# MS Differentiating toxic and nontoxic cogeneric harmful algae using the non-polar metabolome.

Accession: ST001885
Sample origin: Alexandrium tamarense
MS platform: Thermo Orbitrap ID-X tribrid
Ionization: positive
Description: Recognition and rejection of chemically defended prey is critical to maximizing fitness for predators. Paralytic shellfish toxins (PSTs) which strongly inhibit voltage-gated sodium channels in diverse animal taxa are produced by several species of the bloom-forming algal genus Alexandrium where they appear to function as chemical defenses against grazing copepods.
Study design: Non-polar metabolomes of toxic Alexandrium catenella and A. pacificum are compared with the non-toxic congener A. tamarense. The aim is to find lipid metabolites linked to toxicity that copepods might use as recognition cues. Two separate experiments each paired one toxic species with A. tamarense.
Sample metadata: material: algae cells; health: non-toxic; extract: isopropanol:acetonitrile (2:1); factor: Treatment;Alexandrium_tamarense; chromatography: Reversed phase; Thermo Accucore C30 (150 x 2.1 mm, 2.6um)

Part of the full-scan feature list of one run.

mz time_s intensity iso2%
1099.639 215 7.1e5 -
173.448 215 1.5e6 -
1674.236 215 6.0e5 94
851.599 215 4.8e5 -
737.597 215 4.8e5 -
818.641 215 3.6e5 -
807.574 216 1.2e6 -
906.615 216 7.3e5 -
821.270 216 6.8e5 -
808.049 216 6.2e5 -
809.038 216 4.3e5 -
203.780 216 4.1e5 -
758.542 216 3.8e5 -
203.781 216 3.2e5 -
173.449 217 1.0e6 -
1851.388 217 5.2e5 -
623.504 217 4.8e5 -
518.478 217 3.8e5 -
631.433 217 8.7e5 -
1784.136 217 4.7e5 -
822.285 217 3.2e5 -
423.431 218 1.0e6 -
905.515 218 8.9e5 -
813.605 218 6.8e5 -
700.551 218 3.3e5 -
883.533 218 6.9e5 -
936.587 218 6.7e5 -
907.558 218 6.3e5 -
654.509 218 5.9e5 -
808.558 218 3.6e5 -
531.408 219 3.0e6 -
1495.085 219 2.0e6 37
770.578 219 1.9e6 -
618.513 219 1.2e6 -
889.576 219 7.8e5 -
940.515 219 4.7e5 -
1473.018 219 3.7e5 -
774.549 219 3.1e6 10
698.499 219 1.8e6 -
576.466 219 1.5e6 -
726.531 219 1.2e6 -
632.528 219 1.1e6 -
553.390 219 8.8e5 -
604.461 219 4.5e5 -
782.593 220 4.8e5 -
652.494 220 2.9e6 10
966.682 220 2.0e6 14
851.599 220 1.0e6 20
795.573 220 1.0e6 -
768.577 220 9.0e5 -
680.525 220 6.2e5 -
907.607 220 4.7e5 -
657.449 221 1.1e6 12
413.266 221 4.8e5 -
892.593 221 3.8e5 -
592.461 221 3.4e5 -
786.624 221 4.8e5 -
800.604 222 2.1e6 -
692.567 222 6.1e5 -
411.431 222 6.1e5 -
664.494 222 5.4e5 -
686.572 222 3.4e5 -
478.389 223 9.7e5 6
865.638 223 8.9e5 13
492.405 223 5.3e5 -
1015.600 223 5.0e5 29
703.505 223 9.4e5 13
640.588 223 9.2e5 7
863.626 223 7.0e5 34
1339.909 223 4.6e5 46
697.423 223 4.6e5 -
393.298 223 3.0e5 -
436.342 224 1.0e6 -
1149.654 224 2.1e6 28
924.692 224 8.4e5 23
812.544 224 4.1e5 -
798.588 225 1.8e6 -
771.502 225 1.0e6 16
821.589 225 8.1e5 -
416.373 225 4.4e5 -
766.547 225 1.1e6 5
797.518 226 2.2e6 14
413.266 226 6.1e5 -
717.526 226 4.4e5 -
1044.668 226 3.9e5 -
838.619 226 2.0e6 16
922.677 226 3.9e5 -
820.593 226 3.3e5 -
636.520 226 3.1e5 -
866.651 226 3.0e5 -
792.563 227 3.0e6 14
633.449 227 2.8e6 9
858.645 227 1.1e6 -
656.525 227 9.1e5 9
937.586 227 6.4e5 -
606.530 227 4.3e5 -
655.504 227 3.1e5 -
932.630 228 2.8e6 18
1075.638 228 8.4e5 -
838.559 228 3.3e5 -
